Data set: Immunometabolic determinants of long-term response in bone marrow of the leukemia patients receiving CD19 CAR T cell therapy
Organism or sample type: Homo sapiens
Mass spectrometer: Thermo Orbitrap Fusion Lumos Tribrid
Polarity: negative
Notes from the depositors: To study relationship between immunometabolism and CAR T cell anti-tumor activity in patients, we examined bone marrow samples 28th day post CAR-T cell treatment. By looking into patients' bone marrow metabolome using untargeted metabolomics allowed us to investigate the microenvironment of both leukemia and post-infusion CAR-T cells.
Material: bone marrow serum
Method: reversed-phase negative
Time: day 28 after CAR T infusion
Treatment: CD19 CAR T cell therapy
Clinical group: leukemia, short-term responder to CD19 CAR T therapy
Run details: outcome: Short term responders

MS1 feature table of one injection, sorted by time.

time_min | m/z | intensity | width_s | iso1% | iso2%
13.05 | 484.774 | 6.7e5 | 9 | - | -
13.05 | 313.863 | 6.5e5 | 8 | - | -
13.05 | 633.703 | 6.4e5 | 8 | - | -
13.05 | 495.760 | 6.1e5 | 8 | - | -
13.05 | 604.768 | 4.7e5 | 5 | - | -
13.05 | 254.876 | 4.5e5 | 7 | - | -
13.05 | 605.766 | 4.3e5 | 5 | - | -
13.05 | 494.762 | 4.2e5 | 9 | - | -
13.05 | 417.784 | 3.3e5 | 7 | - | -
13.05 | 606.765 | 3.2e5 | 5 | - | -
13.05 | 462.791 | 3.0e5 | 6 | - | -
13.05 | 978.511 | 2.9e5 | 14 | - | -
13.05 | 416.786 | 2.8e5 | 6 | - | -
13.05 | 603.770 | 2.8e5 | 6 | - | -
13.05 | 458.834 | 2.5e5 | 4 | - | -
13.05 | 612.718 | 2.2e5 | 7 | - | -
13.05 | 197.904 | 2.0e5 | 8 | - | -
13.05 | 1101.423 | 2.0e5 | 7 | - | -
13.05 | 666.673 | 2.0e5 | 8 | - | -
13.05 | 752.698 | 1.9e5 | 3 | - | -
13.05 | 613.717 | 1.7e5 | 4 | - | -
13.06 | 456.837 | 8.3e5 | 5 | - | -
13.06 | 158.979 | 7.8e5 | 25 | - | -
13.06 | 455.838 | 7.1e5 | 5 | - | -
13.06 | 306.909 | 7.0e5 | 6 | - | -
13.06 | 634.701 | 5.0e5 | 7 | 54 | -
13.06 | 457.835 | 4.5e5 | 5 | - | -
13.06 | 270.870 | 3.9e5 | 8 | - | -
13.06 | 454.840 | 2.8e5 | 8 | - | -
13.06 | 263.917 | 2.8e5 | 6 | - | -
13.06 | 315.858 | 2.7e5 | 9 | - | -
13.06 | 309.905 | 2.6e5 | 6 | - | -
13.06 | 497.757 | 1.9e5 | 6 | - | -
13.07 | 314.861 | 1.3e6 | 9 | - | -
13.07 | 308.907 | 3.7e5 | 6 | - | -
13.07 | 563.748 | 1.7e5 | 8 | - | -
13.08 | 345.834 | 1.3e6 | 14 | - | -
13.08 | 950.491 | 4.5e5 | 17 | - | -
13.08 | 977.506 | 3.9e5 | 12 | - | -
13.08 | 496.759 | 3.3e5 | 8 | - | -
